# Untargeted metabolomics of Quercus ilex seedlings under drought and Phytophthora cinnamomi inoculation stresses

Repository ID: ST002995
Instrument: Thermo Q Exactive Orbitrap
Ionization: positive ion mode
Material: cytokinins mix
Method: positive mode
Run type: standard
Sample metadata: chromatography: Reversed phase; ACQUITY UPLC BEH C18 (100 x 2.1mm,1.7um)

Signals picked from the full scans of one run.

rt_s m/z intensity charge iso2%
404 118.964 1.0e5 - -
406 118.094 1.5e5 - -
406 147.014 1.3e5 - -
406 164.128 1.3e5 - -
406 159.101 1.2e5 - -
406 137.132 1.1e5 - -
406 160.953 1.1e5 - -
406 70.048 9.7e4 - -
407 195.099 3.3e5 - -
407 197.114 2.9e5 - -
407 109.065 2.6e5 - -
407 221.154 1.4e5 - -
407 165.075 1.4e5 - -
407 147.065 1.3e5 - -
407 192.138 1.3e5 - -
408 238.164 1.6e5 - -
408 183.086 1.4e5 - -
408 163.050 1.3e5 - -
409 95.085 1.2e5 - -
409 269.247 1.2e5 - -
409 255.120 1.1e5 - -
410 199.093 1.1e5 - -
410 241.029 1.1e6 - -
410 219.047 9.0e5 - -
410 258.149 1.8e5 - -
410 240.925 1.6e5 - -
410 369.188 1.5e5 - -
410 97.039 1.5e5 - -
410 129.959 1.2e5 - -
410 211.169 1.1e5 - -
410 83.060 1.0e5 - -
411 153.054 2.8e5 - -
411 136.074 1.7e5 - -
411 327.141 1.6e5 - -
411 162.959 1.6e5 - -
411 124.976 1.3e5 - -
412 98.986 2.2e5 - -
412 163.983 2.1e5 - -
412 267.925 1.4e5 - -
413 159.065 1.1e5 - -
